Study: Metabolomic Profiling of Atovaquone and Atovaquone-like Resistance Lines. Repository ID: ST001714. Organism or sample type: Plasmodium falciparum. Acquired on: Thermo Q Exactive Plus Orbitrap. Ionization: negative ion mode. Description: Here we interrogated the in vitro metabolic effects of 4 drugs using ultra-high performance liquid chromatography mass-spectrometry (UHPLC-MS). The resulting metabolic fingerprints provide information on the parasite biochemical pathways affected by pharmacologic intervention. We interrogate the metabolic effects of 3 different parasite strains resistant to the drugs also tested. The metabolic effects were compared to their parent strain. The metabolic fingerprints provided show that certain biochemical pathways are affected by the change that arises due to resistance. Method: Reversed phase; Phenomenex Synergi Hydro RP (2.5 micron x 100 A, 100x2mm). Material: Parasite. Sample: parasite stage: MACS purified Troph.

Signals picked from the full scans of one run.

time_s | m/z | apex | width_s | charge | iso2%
892 | 335.118 | 1.0e5 | 5 | - | -
893 | 357.089 | 2.6e5 | 5 | 1 | -
893 | 479.178 | 2.2e5 | 5 | 1 | -
893 | 196.025 | 3.7e5 | 7 | - | -
893 | 397.060 | 2.4e5 | 10 | - | -
893 | 523.168 | 1.8e5 | 5 | 1 | -
894 | 137.024 | 3.9e5 | 6 | 1 | -
894 | 240.485 | 1.3e5 | 9 | - | -
894 | 299.150 | 1.1e5 | 6 | - | -
894 | 468.224 | 4.0e5 | 6 | 1 | -
894 | 240.124 | 1.6e5 | 13 | - | -
894 | 802.102 | 1.0e5 | 6 | - | -
895 | 402.011 | 4.0e5 | 9 | 1 | -
895 | 503.959 | 3.5e5 | 6 | 1 | -
895 | 168.103 | 2.9e5 | 8 | - | -
895 | 258.208 | 9.8e4 | 9 | - | -
896 | 354.984 | 3.4e5 | 6 | - | -
896 | 362.602 | 2.6e5 | 5 | 2 | -
896 | 230.176 | 1.9e5 | 9 | - | -
896 | 290.198 | 1.8e5 | 8 | - | -
896 | 337.035 | 1.7e5 | 8 | - | -
896 | 289.010 | 1.5e5 | 7 | 2 | -
896 | 115.004 | 1.0e5 | 48 | - | -
896 | 431.192 | 1.0e5 | 7 | - | -
896 | 264.137 | 2.7e5 | 8 | - | -
896 | 202.108 | 2.7e5 | 15 | - | -
896 | 266.153 | 2.7e5 | 5 | - | -
896 | 203.093 | 2.1e5 | 10 | - | -
896 | 353.030 | 1.3e5 | 7 | - | -
896 | 399.323 | 1.3e5 | 10 | - | -
896 | 282.207 | 1.0e5 | 9 | - | -
897 | 140.072 | 3.6e5 | 7 | - | -
897 | 205.072 | 1.9e5 | 7 | - | -
897 | 547.733 | 3.7e5 | 6 | 2 | -
897 | 396.994 | 3.4e5 | 5 | - | -
897 | 354.975 | 2.7e5 | 5 | - | -
897 | 116.921 | 1.5e5 | 31 | - | -
897 | 261.135 | 1.3e5 | 6 | - | -
897 | 272.223 | 1.1e5 | 7 | - | -
897 | 294.962 | 1.1e5 | 6 | - | -
897 | 268.149 | 9.5e4 | 6 | - | -
898 | 747.937 | 5.3e5 | 6 | 1 | -
898 | 129.056 | 5.2e5 | 8 | - | -
898 | 165.019 | 4.2e5 | 13 | - | -
898 | 264.907 | 4.0e5 | 7 | - | -
898 | 534.197 | 3.3e5 | 6 | 1 | -
898 | 154.051 | 3.0e5 | 6 | - | -
898 | 314.234 | 3.0e5 | 8 | 1 | -
898 | 399.920 | 1.3e5 | 6 | - | -
898 | 574.875 | 1.2e5 | 7 | - | -
898 | 278.116 | 1.0e5 | 7 | - | -
898 | 362.920 | 7.1e5 | 7 | - | -
898 | 191.020 | 5.9e5 | 9 | 1 | -
898 | 163.061 | 4.8e5 | 2 | - | -
898 | 189.077 | 4.8e5 | 13 | - | -
898 | 118.992 | 4.4e5 | 6 | - | -
898 | 258.099 | 4.3e5 | 5 | 1 | -
898 | 364.877 | 3.9e5 | 12 | 1 | -
898 | 184.986 | 3.5e5 | 10 | - | -
898 | 143.071 | 3.4e5 | 8 | - | -
898 | 290.948 | 2.8e5 | 5 | - | -
898 | 362.929 | 2.8e5 | 9 | - | -
898 | 142.124 | 2.3e5 | 12 | - | -
898 | 132.923 | 1.7e5 | 27 | - | -
898 | 200.129 | 1.6e5 | 9 | - | -
898 | 349.890 | 1.3e5 | 6 | - | -
898 | 117.929 | 1.1e5 | 10 | - | -
898 | 324.919 | 9.8e4 | 8 | - | -
898 | 716.126 | 9.8e4 | 7 | - | -
898 | 731.942 | 9.6e4 | 6 | - | -
898 | 388.541 | 9.3e4 | 5 | - | -
899 | 278.967 | 2.7e5 | 8 | - | -
899 | 232.119 | 2.0e5 | 8 | - | -
899 | 982.085 | 1.2e5 | 6 | - | -
899 | 688.331 | 1.1e5 | 7 | - | -
900 | 131.944 | 1.7e5 | 29 | - | -
900 | 283.926 | 1.6e5 | 7 | - | -
900 | 148.964 | 1.1e5 | 10 | - | -
900 | 241.280 | 6.9e5 | 9 | - | -
900 | 176.936 | 4.4e5 | 8 | - | -
900 | 796.871 | 3.4e5 | 6 | 1 | -
900 | 115.076 | 3.2e5 | 6 | - | -
900 | 732.121 | 2.8e5 | 6 | 1 | -
900 | 483.223 | 2.6e5 | 6 | 1 | -
900 | 175.061 | 2.6e5 | 3 | - | -
900 | 818.853 | 1.9e5 | 6 | - | -
900 | 136.964 | 1.4e5 | 7 | - | -
900 | 287.937 | 1.3e5 | 9 | - | -
900 | 142.087 | 1.0e5 | 12 | - | -
901 | 585.076 | 4.3e5 | 7 | 1 | -
901 | 571.079 | 1.5e5 | 8 | - | -
901 | 264.339 | 1.2e5 | 11 | - | -
901 | 421.681 | 9.9e4 | 7 | - | -
902 | 579.185 | 5.5e5 | 5 | 2 | -
902 | 616.005 | 2.0e5 | 6 | - | -
902 | 265.028 | 1.9e5 | 6 | - | -
902 | 181.014 | 1.8e5 | 6 | - | -
902 | 728.256 | 1.8e5 | 4 | 2 | -
902 | 137.061 | 1.7e5 | 8 | - | -
902 | 202.072 | 1.4e5 | 16 | - | -
902 | 325.126 | 1.2e5 | 16 | - | -
902 | 387.130 | 7.2e5 | 14 | 1 | -
902 | 336.112 | 5.9e5 | 13 | - | -
902 | 323.131 | 4.2e5 | 10 | - | -
902 | 603.261 | 4.0e5 | 12 | - | -
902 | 213.964 | 2.2e5 | 6 | - | -
902 | 430.114 | 1.6e5 | 5 | 2 | -
902 | 638.031 | 1.4e5 | 5 | - | -
902 | 264.914 | 1.2e5 | 6 | - | -
902 | 602.265 | 1.1e5 | 12 | - | -
902 | 399.166 | 9.5e4 | 10 | - | -
902 | 264.863 | 9.4e4 | 7 | - | -
903 | 395.102 | 6.1e5 | 17 | 1 | -
903 | 175.061 | 5.1e5 | 5 | 1 | -
903 | 179.471 | 3.7e5 | 9 | - | -
903 | 655.297 | 2.4e5 | 7 | 1 | -
903 | 471.224 | 2.0e5 | 11 | 1 | -
903 | 264.876 | 1.6e5 | 3 | - | -
903 | 387.166 | 1.1e5 | 9 | - | -
904 | 654.904 | 1.9e5 | 5 | - | -
904 | 770.903 | 1.3e5 | 5 | - | -
904 | 213.077 | 1.2e5 | 11 | - | -
904 | 169.087 | 2.0e5 | 8 | - | -
905 | 153.103 | 2.3e5 | 12 | - | -
905 | 343.040 | 2.2e5 | 6 | 2 | -
905 | 934.135 | 1.9e5 | 4 | 1 | -
905 | 164.035 | 1.5e5 | 9 | - | -
905 | 288.975 | 1.3e5 | 6 | - | -
905 | 462.177 | 1.1e5 | 7 | 1 | -
905 | 787.943 | 9.9e4 | 8 | - | -
906 | 129.092 | 3.7e5 | 10 | - | -
906 | 803.086 | 1.4e5 | 6 | 1 | -
906 | 520.608 | 1.4e5 | 5 | 2 | -
906 | 308.978 | 1.2e5 | 8 | - | -
906 | 158.925 | 1.1e5 | 3 | - | -
906 | 688.190 | 1.0e5 | 3 | - | -
906 | 371.538 | 3.9e5 | 6 | - | -
906 | 157.050 | 3.6e5 | 14 | - | -
906 | 397.060 | 3.6e5 | 11 | 1 | -
906 | 409.559 | 3.4e5 | 6 | 2 | -
906 | 966.930 | 2.1e5 | 6 | - | -
906 | 580.929 | 1.6e5 | 8 | - | -
906 | 558.630 | 1.2e5 | 5 | 2 | -
906 | 349.040 | 1.1e5 | 5 | - | -
906 | 543.965 | 9.4e4 | 10 | - | -
907 | 363.143 | 3.0e5 | 14 | - | -
908 | 400.945 | 5.2e5 | 7 | 1 | -
908 | 199.061 | 1.8e5 | 8 | - | -
908 | 250.121 | 9.6e4 | 18 | - | -
908 | 240.977 | 6.9e5 | 7 | - | -
908 | 469.208 | 4.4e5 | 6 | 1 | 13
908 | 550.632 | 3.6e5 | 5 | 2 | -
908 | 344.136 | 3.4e5 | 14 | - | -
908 | 429.086 | 1.9e5 | 12 | - | -
908 | 784.150 | 1.9e5 | 6 | - | -
908 | 604.265 | 1.3e5 | 13 | - | -
908 | 199.969 | 1.3e5 | 6 | - | -
908 | 279.148 | 1.2e5 | 9 | - | -
909 | 401.561 | 7.1e5 | 4 | - | -
909 | 442.017 | 3.7e5 | 9 | 1 | -
909 | 303.192 | 3.5e5 | 10 | 1 | -
909 | 508.976 | 1.7e5 | 7 | - | -
909 | 402.063 | 1.6e5 | 5 | - | -
909 | 485.969 | 1.6e5 | 7 | - | -
909 | 260.488 | 1.2e5 | 3 | - | -
909 | 158.923 | 3.5e5 | 6 | - | -
909 | 238.892 | 3.0e5 | 3 | - | -
909 | 272.161 | 1.9e5 | 5 | - | -
909 | 826.113 | 1.6e5 | 6 | 1 | -
909 | 418.955 | 1.5e5 | 7 | - | -
909 | 513.447 | 1.5e5 | 5 | - | -
909 | 506.102 | 1.3e5 | 12 | - | -
909 | 158.921 | 1.1e5 | 6 | - | -
909 | 308.138 | 9.5e4 | 6 | - | -
910 | 335.099 | 7.4e5 | 8 | 1 | -
910 | 173.082 | 6.8e5 | 28 | - | -
910 | 508.996 | 2.3e5 | 13 | - | -
910 | 200.093 | 1.9e5 | 10 | - | -
910 | 286.166 | 1.9e5 | 27 | - | -
910 | 520.930 | 1.2e5 | 6 | - | -
910 | 239.059 | 1.1e5 | 6 | - | -
910 | 252.992 | 1.1e5 | 5 | - | -
910 | 505.869 | 1.0e5 | 16 | - | -
912 | 158.923 | 3.3e5 | 9 | - | -
912 | 238.072 | 1.8e5 | 7 | - | -
912 | 524.961 | 2.3e5 | 6 | - | -
913 | 158.923 | 3.5e5 | 2 | - | -
913 | 603.956 | 3.1e5 | 9 | 1 | -
913 | 195.150 | 3.0e5 | 16 | - | -
913 | 138.092 | 1.2e5 | 13 | - | -
913 | 532.443 | 1.1e5 | 10 | - | -
913 | 191.092 | 9.4e4 | 6 | - | -
913 | 401.016 | 2.4e5 | 9 | - | -
913 | 282.148 | 1.9e5 | 6 | - | -
913 | 450.152 | 1.2e5 | 8 | - | -
914 | 160.935 | 1.7e5 | 10 | - | -
914 | 528.237 | 1.0e5 | 8 | 2 | -
915 | 184.098 | 5.3e5 | 12 | 1 | -
916 | 302.161 | 1.3e5 | 18 | - | -
916 | 407.204 | 1.2e5 | 6 | - | -
916 | 506.106 | 1.1e5 | 14 | - | -
916 | 234.970 | 1.1e5 | 6 | - | -
917 | 617.585 | 2.4e5 | 9 | - | -
917 | 415.354 | 1.8e5 | 16 | 1 | -
917 | 388.271 | 4.6e5 | 8 | 1 | -
917 | 515.406 | 1.6e5 | 6 | 1 | -
918 | 374.255 | 2.3e5 | 8 | - | -
918 | 707.198 | 1.2e5 | 8 | - | -
919 | 246.171 | 6.3e5 | 19 | 1 | -
919 | 187.061 | 4.7e5 | 7 | 1 | 7
919 | 411.396 | 2.4e5 | 11 | 1 | -
919 | 332.208 | 2.3e5 | 10 | 1 | -
919 | 287.198 | 1.7e5 | 22 | - | -
919 | 131.071 | 1.5e5 | 17 | - | -
919 | 227.129 | 1.2e5 | 14 | - | -
919 | 188.129 | 1.0e5 | 16 | - | -
919 | 296.223 | 9.5e4 | 17 | - | -
919 | 199.098 | 6.7e5 | 7 | 1 | -
919 | 141.092 | 6.3e5 | 18 | - | -
919 | 226.145 | 3.6e5 | 24 | - | -
919 | 230.140 | 2.6e5 | 12 | 1 | -
919 | 143.071 | 2.2e5 | 11 | - | -
919 | 723.193 | 2.0e5 | 11 | 1 | -
919 | 203.093 | 2.0e5 | 10 | - | -
919 | 225.113 | 1.8e5 | 11 | - | -
919 | 168.067 | 1.4e5 | 24 | - | -
919 | 191.092 | 1.2e5 | 8 | - | -
919 | 282.208 | 1.1e5 | 21 | - | -
919 | 316.249 | 1.1e5 | 17 | - | -
919 | 241.085 | 1.1e5 | 7 | - | -
919 | 219.143 | 9.7e4 | 24 | - | -
919 | 213.113 | 9.3e4 | 17 | - | -
919 | 229.108 | 9.2e4 | 15 | - | -
920 | 169.087 | 5.3e5 | 14 | 1 | -
920 | 349.106 | 4.3e5 | 7 | 1 | -
920 | 316.213 | 3.1e5 | 9 | 1 | -
920 | 296.187 | 2.4e5 | 8 | 1 | -
920 | 125.097 | 1.6e5 | 14 | - | -
920 | 181.087 | 1.6e5 | 9 | - | -
920 | 297.218 | 1.5e5 | 8 | - | -
920 | 490.998 | 1.4e5 | 12 | - | -
920 | 258.171 | 1.4e5 | 13 | - | -
920 | 299.234 | 1.1e5 | 16 | - | -
920 | 212.093 | 1.3e5 | 19 | - | -
920 | 619.257 | 9.8e4 | 6 | - | -
921 | 244.192 | 1.4e5 | 13 | - | -
921 | 376.125 | 1.3e5 | 7 | - | -
921 | 348.149 | 1.0e5 | 11 | - | -
922 | 254.067 | 7.0e5 | 6 | 1 | -
922 | 113.097 | 2.7e5 | 8 | - | -
922 | 314.234 | 1.7e5 | 8 | 1 | -
922 | 351.103 | 1.3e5 | 8 | - | -
922 | 215.056 | 1.3e5 | 6 | - | -
922 | 300.254 | 6.2e5 | 9 | 1 | -
922 | 266.213 | 2.1e5 | 9 | 1 | -
922 | 149.061 | 1.9e5 | 9 | - | -
922 | 397.307 | 1.6e5 | 11 | - | -
922 | 258.135 | 1.5e5 | 29 | - | -
922 | 573.211 | 1.3e5 | 5 | 1 | -
922 | 357.276 | 1.1e5 | 26 | - | -
922 | 215.176 | 1.0e5 | 15 | - | -
922 | 201.113 | 1.0e5 | 15 | - | -
922 | 258.207 | 9.8e4 | 15 | - | -
923 | 230.176 | 3.1e5 | 15 | - | -
923 | 289.166 | 2.4e5 | 20 | - | -
923 | 276.199 | 2.2e5 | 15 | - | -
923 | 228.124 | 2.2e5 | 15 | - | -
923 | 240.124 | 1.7e5 | 16 | - | -
923 | 273.182 | 1.0e5 | 15 | - | -
923 | 651.123 | 9.7e4 | 14 | - | -
923 | 284.223 | 9.7e4 | 15 | - | -
923 | 290.197 | 2.9e5 | 15 | - | -
923 | 222.150 | 2.0e5 | 14 | - | -
923 | 289.093 | 1.7e5 | 6 | - | -
923 | 276.182 | 1.4e5 | 14 | - | -
923 | 173.118 | 1.2e5 | 9 | - | -
923 | 117.056 | 1.1e5 | 16 | - | -
923 | 227.177 | 9.9e4 | 17 | - | -
924 | 158.119 | 3.0e5 | 19 | - | -
924 | 216.124 | 2.6e5 | 17 | - | -
924 | 212.166 | 2.0e5 | 10 | - | -
924 | 211.098 | 1.4e5 | 15 | - | -
924 | 210.150 | 1.3e5 | 17 | - | -
924 | 173.129 | 1.1e5 | 14 | - | -
924 | 247.155 | 9.8e4 | 8 | - | -
925 | 183.103 | 9.2e4 | 13 | - | -
925 | 288.218 | 1.3e5 | 10 | - | -
926 | 259.166 | 1.6e5 | 14 | - | -
926 | 650.621 | 1.9e5 | 15 | - | -
926 | 549.952 | 1.5e5 | 17 | - | -
928 | 270.208 | 3.0e5 | 17 | 1 | -
928 | 228.197 | 2.8e5 | 8 | 1 | -
928 | 227.093 | 2.8e5 | 7 | 1 | -
928 | 348.257 | 2.3e5 | 7 | - | -
928 | 298.239 | 1.7e5 | 10 | 1 | -
928 | 205.050 | 1.2e5 | 13 | - | -
929 | 214.145 | 4.1e5 | 6 | 1 | -
929 | 392.264 | 3.9e5 | 7 | 1 | -
929 | 191.073 | 3.5e5 | 8 | - | -
929 | 224.129 | 2.7e5 | 13 | 1 | -
929 | 163.039 | 2.1e5 | 7 | - | -
929 | 271.166 | 1.6e5 | 6 | - | -
929 | 200.166 | 1.5e5 | 15 | - | -
929 | 161.043 | 1.4e5 | 7 | - | -
929 | 182.010 | 1.4e5 | 5 | - | -
929 | 256.156 | 1.3e5 | 14 | - | -
929 | 212.129 | 1.3e5 | 17 | - | -
929 | 194.030 | 1.2e5 | 10 | - | -
929 | 195.027 | 1.2e5 | 10 | - | -
929 | 223.020 | 1.2e5 | 7 | - | -
929 | 119.032 | 1.1e5 | 7 | - | -
929 | 301.213 | 1.0e5 | 10 | - | -
929 | 199.061 | 9.8e4 | 6 | - | -
929 | 169.048 | 3.8e5 | 10 | - | -
929 | 179.035 | 3.0e5 | 5 | 1 | -
929 | 391.267 | 1.8e5 | 7 | 1 | 39
929 | 203.110 | 1.7e5 | 17 | - | -
929 | 205.105 | 1.4e5 | 8 | - | -
929 | 203.129 | 1.3e5 | 15 | - | -
929 | 154.087 | 1.2e5 | 10 | - | -
929 | 221.139 | 1.1e5 | 14 | - | -
929 | 162.043 | 1.1e5 | 7 | - | -
929 | 151.020 | 1.1e5 | 8 | - | -
929 | 245.034 | 9.5e4 | 9 | - | -
930 | 244.999 | 4.6e5 | 4 | - | -
930 | 577.771 | 2.0e5 | 7 | 2 | -
930 | 113.061 | 1.5e5 | 4 | - | -
930 | 190.077 | 9.5e4 | 7 | - | -
931 | 401.339 | 2.1e5 | 31 | 1 | -
931 | 299.150 | 1.6e5 | 7 | - | -
931 | 254.140 | 1.5e5 | 5 | - | -
931 | 182.119 | 1.4e5 | 5 | - | -
931 | 266.153 | 1.1e5 | 13 | - | -
931 | 270.171 | 1.1e5 | 18 | - | -
931 | 265.127 | 1.0e5 | 17 | - | -
931 | 359.171 | 1.4e5 | 7 | 1 | -
931 | 374.459 | 1.0e5 | 8 | - | -
934 | 256.228 | 7.2e5 | 9 | 1 | -
934 | 509.746 | 1.7e5 | 7 | 2 | -
935 | 411.145 | 1.2e5 | 11 | 1 | -
935 | 554.370 | 1.1e5 | 6 | 1 | -
936 | 335.108 | 7.3e5 | 8 | - | -
936 | 602.266 | 5.8e5 | 6 | - | -
936 | 397.168 | 5.7e5 | 9 | 1 | 2
936 | 371.059 | 4.3e5 | 6 | 1 | 5
936 | 584.381 | 4.1e5 | 6 | 1 | 7
936 | 334.115 | 3.7e5 | 8 | - | -
936 | 443.229 | 2.9e5 | 7 | - | -
936 | 540.281 | 2.3e5 | 5 | 1 | -
936 | 512.323 | 2.1e5 | 8 | 1 | -
936 | 299.139 | 1.7e5 | 7 | 1 | -
936 | 395.111 | 1.7e5 | 8 | 1 | -
936 | 387.166 | 1.6e5 | 6 | - | -
936 | 474.673 | 1.4e5 | 7 | 2 | -
936 | 367.138 | 1.4e5 | 8 | 1 | -
936 | 329.172 | 1.2e5 | 7 | 1 | -
936 | 826.113 | 1.1e5 | 9 | 1 | -
936 | 360.130 | 3.6e5 | 8 | 1 | -
936 | 655.298 | 1.2e5 | 5 | 1 | -
937 | 595.276 | 4.9e5 | 6 | 1 | 7
937 | 401.182 | 3.6e5 | 7 | 1 | -
937 | 471.224 | 1.7e5 | 6 | 1 | -
938 | 385.187 | 6.7e5 | 8 | 1 | -
938 | 359.161 | 4.9e5 | 7 | 1 | -
938 | 484.255 | 4.4e5 | 6 | 1 | -
938 | 439.159 | 3.2e5 | 8 | 1 | -
938 | 323.131 | 1.7e5 | 8 | 1 | -
938 | 396.171 | 1.4e5 | 9 | - | -
938 | 336.112 | 1.3e5 | 8 | - | -
938 | 455.229 | 2.9e5 | 6 | 1 | -
938 | 272.151 | 1.2e5 | 14 | 1 | -
939 | 285.255 | 1.4e5 | 11 | - | -
942 | 260.187 | 2.4e5 | 16 | 1 | -
942 | 469.278 | 1.5e5 | 7 | 1 | -
942 | 272.187 | 1.2e5 | 10 | 1 | -
943 | 761.359 | 1.8e5 | 7 | 1 | -
944 | 399.323 | 6.5e5 | 12 | 1 | 3
944 | 355.261 | 5.7e5 | 8 | 1 | 2
944 | 385.308 | 2.0e5 | 12 | 1 | -
944 | 339.302 | 1.3e5 | 10 | 1 | -
945 | 375.279 | 1.5e5 | 9 | 1 | 35
945 | 383.292 | 9.3e4 | 9 | 1 | -
945 | 514.229 | 1.1e5 | 8 | 2 | -
946 | 300.218 | 9.5e4 | 10 | 1 | -
947 | 359.171 | 1.0e5 | 6 | 1 | -
947 | 299.150 | 9.6e4 | 7 | 1 | -
948 | 532.187 | 5.1e5 | 8 | 2 | -
948 | 499.413 | 5.0e5 | 10 | 1 | 5
948 | 390.287 | 1.0e5 | 21 | 1 | -
949 | 415.282 | 1.9e5 | 14 | 1 | -
949 | 402.287 | 9.8e4 | 15 | 1 | -
949 | 374.255 | 2.1e5 | 10 | 1 | -
951 | 259.136 | 3.0e5 | 12 | 1 | -
951 | 326.202 | 1.3e5 | 6 | - | -
952 | 341.195 | 7.5e5 | 6 | 1 | 1
952 | 327.199 | 5.0e5 | 6 | 1 | -
952 | 317.092 | 1.8e5 | 10 | 1 | -
952 | 404.266 | 1.2e5 | 14 | 1 | -
952 | 323.109 | 1.0e5 | 14 | 1 | -
954 | 389.303 | 1.2e5 | 11 | 1 | -
